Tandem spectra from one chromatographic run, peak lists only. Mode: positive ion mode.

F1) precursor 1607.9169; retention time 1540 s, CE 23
large (above 25% of base peak): 244.494, 457.881, 792.488, 988.553

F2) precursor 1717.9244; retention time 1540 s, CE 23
large (above 25% of base peak): 203.085, 461.401, 1284.180
small (below 25%): 163.605, 241.486, 328.309, 386.518, 439.941, 477.016

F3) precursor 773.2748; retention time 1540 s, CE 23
large (above 25% of base peak): 90.089, 138.134, 267.082, 294.247, 426.105, 513.285, 534.014

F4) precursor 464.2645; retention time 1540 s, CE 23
large (above 25% of base peak): 87.962, 96.942, 98.009, 184.116, 268.774, 326.970, 334.274

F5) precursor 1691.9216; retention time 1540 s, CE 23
large (above 25% of base peak): 354.664, 1073.215, 1582.531, 1640.752

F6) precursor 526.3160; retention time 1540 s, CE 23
large (above 25% of base peak): 109.913, 176.074, 226.205, 240.852, 313.176, 336.794, 439.503

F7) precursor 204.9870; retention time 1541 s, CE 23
large (above 25% of base peak): 204.987
small (below 25%): 88.978, 97.909, 193.842

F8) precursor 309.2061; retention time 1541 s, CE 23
large (above 25% of base peak): 56.206, 57.591, 64.687, 65.853, 78.415, 145.068, 182.495, 190.617, 191.738, 193.363, 249.170, 270.266

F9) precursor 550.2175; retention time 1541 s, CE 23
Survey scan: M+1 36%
large (above 25% of base peak): 74.016, 98.862, 198.042, 202.066, 299.311, 303.729, 320.925, 357.678, 458.217, 458.878, 513.900

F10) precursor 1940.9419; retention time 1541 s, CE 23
large (above 25% of base peak): 255.222, 285.657, 327.838, 401.928, 491.364, 844.117, 907.641, 1684.298

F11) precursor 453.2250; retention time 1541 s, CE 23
large (above 25% of base peak): 104.013, 308.331, 453.224
small (below 25%): 83.954, 272.838, 317.339

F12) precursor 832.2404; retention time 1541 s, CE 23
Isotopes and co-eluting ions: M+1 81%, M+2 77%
large (above 25% of base peak): 299.062, 355.070
small (below 25%): 112.965, 202.089, 221.085, 281.050, 322.791, 356.141, 359.027, 374.983, 429.089, 435.397, 460.560, 476.390, 481.297, 806.045

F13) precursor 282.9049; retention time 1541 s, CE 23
large (above 25% of base peak): 54.918, 59.931, 67.007, 117.082, 137.081, 178.138, 213.001

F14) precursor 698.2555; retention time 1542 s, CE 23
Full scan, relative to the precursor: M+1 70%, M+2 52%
large (above 25% of base peak): 77.107, 92.858, 95.876, 202.066, 202.089, 293.250, 657.781, 682.497

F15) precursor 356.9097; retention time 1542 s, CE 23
large (above 25% of base peak): 96.069, 170.974, 333.927

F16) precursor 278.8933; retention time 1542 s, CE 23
large (above 25% of base peak): 203.085
small (below 25%): 65.084, 94.982, 102.081

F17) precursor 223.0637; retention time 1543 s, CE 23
large (above 25% of base peak): 203.085, 223.063
small (below 25%): 152.858

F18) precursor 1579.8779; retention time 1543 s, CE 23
large (above 25% of base peak): 154.493, 202.089, 253.401, 343.074, 436.591, 480.310, 739.021, 1002.006, 1108.400

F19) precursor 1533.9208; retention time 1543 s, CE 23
large (above 25% of base peak): 160.222, 202.089, 235.196, 316.278, 359.791, 462.421, 1024.889, 1200.594

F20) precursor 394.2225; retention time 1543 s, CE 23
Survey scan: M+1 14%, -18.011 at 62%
large (above 25% of base peak): 88.978, 109.109, 126.958, 156.127, 202.089, 271.249, 312.704, 317.356, 320.708

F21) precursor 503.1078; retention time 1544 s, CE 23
large (above 25% of base peak): 73.047, 142.834, 149.045, 157.972, 281.051, 299.062, 415.036, 430.026
small (below 25%): 186.823

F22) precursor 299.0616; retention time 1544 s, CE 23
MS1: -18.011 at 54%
large (above 25% of base peak): 55.037, 82.921, 100.858, 117.902, 198.031, 202.089, 225.127, 299.062

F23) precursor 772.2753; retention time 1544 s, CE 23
large (above 25% of base peak): 107.966, 128.992, 172.138, 226.976, 242.815, 244.006, 295.104, 315.972, 648.397

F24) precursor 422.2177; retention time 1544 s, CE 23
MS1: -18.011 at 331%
large (above 25% of base peak): 55.256, 56.440, 58.113, 58.125, 71.601, 84.147, 104.594, 105.675, 151.023, 289.016, 327.719

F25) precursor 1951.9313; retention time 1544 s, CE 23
large (above 25% of base peak): 159.492, 178.299, 185.938, 211.488, 249.990, 365.613, 394.373, 396.920, 405.891, 433.043, 445.991, 546.653, 971.885, 1021.799, 1268.644

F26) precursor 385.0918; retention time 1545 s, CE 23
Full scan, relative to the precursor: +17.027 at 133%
large (above 25% of base peak): 385.093
small (below 25%): 51.023, 53.378, 65.842, 72.372, 88.431, 91.296, 93.468, 103.072, 225.534

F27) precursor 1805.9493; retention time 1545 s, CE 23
large (above 25% of base peak): 193.576, 195.862, 231.173, 236.131, 269.792, 277.746, 418.957, 625.885, 713.524, 1185.753

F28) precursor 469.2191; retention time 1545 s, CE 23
large (above 25% of base peak): 124.912, 159.864, 193.951, 469.220
small (below 25%): 334.403

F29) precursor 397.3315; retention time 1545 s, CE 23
large (above 25% of base peak): 69.923, 70.091, 88.975, 88.978, 99.931, 164.810, 202.089, 293.835, 345.200, 397.332

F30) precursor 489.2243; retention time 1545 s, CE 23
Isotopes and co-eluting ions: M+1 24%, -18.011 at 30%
large (above 25% of base peak): 489.225
small (below 25%): 123.038, 171.842, 328.405, 400.985, 423.244

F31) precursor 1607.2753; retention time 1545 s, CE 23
large (above 25% of base peak): 156.899, 196.178, 202.089, 218.162, 221.895, 229.343, 239.700, 331.547, 502.283, 572.783, 751.570, 973.338, 1092.359, 1169.833

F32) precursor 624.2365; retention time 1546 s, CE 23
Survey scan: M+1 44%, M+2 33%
large (above 25% of base peak): 67.626, 103.811, 107.183, 160.546, 175.058, 250.575, 476.896

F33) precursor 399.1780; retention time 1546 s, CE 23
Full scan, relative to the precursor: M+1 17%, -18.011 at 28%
large (above 25% of base peak): 399.178
small (below 25%): 50.581, 54.578, 60.850, 68.269, 101.399, 118.207, 129.629, 144.447, 163.288, 167.433, 169.547, 189.954, 294.210

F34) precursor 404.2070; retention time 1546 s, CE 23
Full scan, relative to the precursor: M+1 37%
large (above 25% of base peak): 60.027, 77.877, 90.056, 96.046, 302.063, 317.777

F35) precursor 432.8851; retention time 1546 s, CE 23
large (above 25% of base peak): 62.241, 67.626, 84.801, 92.676, 92.868, 128.376, 160.054, 167.718, 275.813, 353.517

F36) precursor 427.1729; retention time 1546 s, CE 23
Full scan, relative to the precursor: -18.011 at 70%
large (above 25% of base peak): 427.172
small (below 25%): 71.918, 157.017, 174.204, 256.991, 277.254, 411.131

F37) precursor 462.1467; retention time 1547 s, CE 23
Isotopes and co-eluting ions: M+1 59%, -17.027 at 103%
large (above 25% of base peak): 78.939, 162.853, 329.858, 367.709, 425.356

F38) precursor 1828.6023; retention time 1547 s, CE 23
large (above 25% of base peak): 157.501, 197.953, 220.222, 264.702, 289.027, 304.722, 332.645, 366.041, 528.663, 654.066, 1072.201, 1422.632

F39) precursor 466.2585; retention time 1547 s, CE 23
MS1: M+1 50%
large (above 25% of base peak): 125.161, 134.034, 144.131, 152.062

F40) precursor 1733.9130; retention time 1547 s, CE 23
large (above 25% of base peak): 163.927, 173.549, 202.089, 274.090, 464.819, 499.114, 548.699, 701.062, 1050.699

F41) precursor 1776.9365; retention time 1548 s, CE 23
large (above 25% of base peak): 169.668, 190.043, 412.513, 571.926, 703.823, 764.575, 1170.415, 1233.941

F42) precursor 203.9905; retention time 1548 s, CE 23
large (above 25% of base peak): 203.991
small (below 25%): 48.922, 70.013, 88.978, 95.990, 152.925, 184.154

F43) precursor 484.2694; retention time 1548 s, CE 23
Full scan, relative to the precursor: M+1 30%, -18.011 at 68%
large (above 25% of base peak): 58.899, 125.042, 138.107, 183.203, 236.974, 312.830, 314.897, 484.276

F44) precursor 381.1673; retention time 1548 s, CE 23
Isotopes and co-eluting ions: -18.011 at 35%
large (above 25% of base peak): 381.167
small (below 25%): 120.905, 228.033, 298.310, 316.222

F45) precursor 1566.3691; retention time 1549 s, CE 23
large (above 25% of base peak): 151.410, 346.000, 689.597, 910.835, 917.716, 1006.345, 1502.318

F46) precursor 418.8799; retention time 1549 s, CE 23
large (above 25% of base peak): 72.973, 73.916, 88.978, 113.132, 142.037, 203.935, 271.246

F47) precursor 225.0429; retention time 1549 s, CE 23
large (above 25% of base peak): 225.043
small (below 25%): 51.010

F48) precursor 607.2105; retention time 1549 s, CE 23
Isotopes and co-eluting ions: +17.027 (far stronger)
large (above 25% of base peak): 70.082, 127.027, 190.794, 192.049, 200.915, 225.204, 242.101, 252.869, 299.057, 338.061, 382.019, 418.079

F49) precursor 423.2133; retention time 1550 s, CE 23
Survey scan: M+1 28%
large (above 25% of base peak): 423.214
small (below 25%): 56.033, 122.020, 202.089, 225.935

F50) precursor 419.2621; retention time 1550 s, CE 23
large (above 25% of base peak): 60.020, 73.970, 174.795, 202.066, 283.787

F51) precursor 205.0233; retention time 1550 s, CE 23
large (above 25% of base peak): 205.023
small (below 25%): 70.035, 86.052, 143.140, 202.066

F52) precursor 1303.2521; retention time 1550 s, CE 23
large (above 25% of base peak): 183.910, 197.884, 279.255, 283.775, 801.775, 820.683

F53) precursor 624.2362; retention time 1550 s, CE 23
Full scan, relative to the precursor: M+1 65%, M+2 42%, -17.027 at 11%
large (above 25% of base peak): 188.862, 483.273, 551.284, 561.105

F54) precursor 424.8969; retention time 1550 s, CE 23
large (above 25% of base peak): 77.945, 144.173, 170.171, 209.107, 232.750, 237.978, 380.307

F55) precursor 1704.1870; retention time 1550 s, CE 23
large (above 25% of base peak): 202.089, 262.382, 265.663, 431.941, 588.520, 817.837, 1025.200

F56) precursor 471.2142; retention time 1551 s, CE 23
large (above 25% of base peak): 471.213
small (below 25%): 75.107, 80.057, 384.659, 456.453

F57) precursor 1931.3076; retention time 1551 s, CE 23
large (above 25% of base peak): 150.143, 161.501, 163.484, 481.909, 550.081, 626.593, 734.367, 739.711

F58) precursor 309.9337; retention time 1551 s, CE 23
large (above 25% of base peak): 63.613, 64.172, 65.170, 108.636, 111.948, 158.721, 200.060, 237.720

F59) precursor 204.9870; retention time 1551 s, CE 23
large (above 25% of base peak): 204.987
small (below 25%): 88.978

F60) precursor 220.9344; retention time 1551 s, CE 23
large (above 25% of base peak): 90.977
small (below 25%): 69.394, 71.448, 73.329, 101.456, 120.679, 158.222

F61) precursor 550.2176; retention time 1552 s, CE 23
large (above 25% of base peak): 75.410, 89.230, 99.536, 133.742, 273.454, 278.007, 313.557

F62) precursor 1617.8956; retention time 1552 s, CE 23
large (above 25% of base peak): 156.022, 183.379, 196.236, 240.904, 251.157, 257.015, 269.974, 1059.808

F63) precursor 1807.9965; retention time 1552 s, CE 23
large (above 25% of base peak): 170.069, 256.848, 287.350, 826.451, 1397.971

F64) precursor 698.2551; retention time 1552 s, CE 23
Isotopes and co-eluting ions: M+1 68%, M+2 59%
large (above 25% of base peak): 74.977, 90.910, 126.147, 155.084, 221.084, 239.095, 241.117, 256.841, 295.103, 299.767, 313.787, 369.121, 634.988

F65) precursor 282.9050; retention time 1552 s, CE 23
large (above 25% of base peak): 55.453, 56.352, 58.391, 58.473, 64.344, 158.539, 172.570, 196.016, 212.596, 277.224

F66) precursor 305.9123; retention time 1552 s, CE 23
large (above 25% of base peak): 50.718, 57.926, 75.755, 77.612, 105.576, 160.456, 183.682

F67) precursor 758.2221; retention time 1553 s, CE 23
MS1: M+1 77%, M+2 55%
large (above 25% of base peak): 281.051, 299.062, 355.070, 359.029, 415.036, 429.089, 503.107
small (below 25%): 80.948, 149.045, 167.055, 202.089, 221.085, 225.043, 239.094, 295.103, 329.005, 341.018, 758.227

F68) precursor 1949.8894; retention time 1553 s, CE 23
large (above 25% of base peak): 197.900, 202.089, 212.396, 370.530, 588.906, 807.098, 977.592, 1261.621, 1627.111

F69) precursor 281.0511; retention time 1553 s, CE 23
large (above 25% of base peak): 65.085, 154.970, 185.221, 281.052

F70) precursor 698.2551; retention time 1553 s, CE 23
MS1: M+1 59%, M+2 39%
large (above 25% of base peak): 107.026, 241.747, 396.159, 526.914

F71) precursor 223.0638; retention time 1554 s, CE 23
large (above 25% of base peak): 223.063
small (below 25%): 88.089, 104.920, 109.020, 139.115, 170.148

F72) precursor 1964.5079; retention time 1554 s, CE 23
large (above 25% of base peak): 156.728, 184.758, 322.179, 859.109

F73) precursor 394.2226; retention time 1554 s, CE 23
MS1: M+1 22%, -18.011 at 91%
large (above 25% of base peak): 54.909, 154.858, 347.842

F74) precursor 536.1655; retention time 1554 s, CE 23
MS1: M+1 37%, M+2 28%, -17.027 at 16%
large (above 25% of base peak): 216.195, 281.051, 299.062, 495.362, 503.106
small (below 25%): 69.886, 74.980, 175.057, 187.079, 310.186, 329.961, 514.861

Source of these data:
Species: Homo sapiens
Instrument: Thermo Orbitrap Exploris 240
Run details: material: cultured fibroblast cells; treatment: mock infection; strain: HFF-hTERT fibroblasts; time: 48 hours post infection; infection status: Uninfected
Study: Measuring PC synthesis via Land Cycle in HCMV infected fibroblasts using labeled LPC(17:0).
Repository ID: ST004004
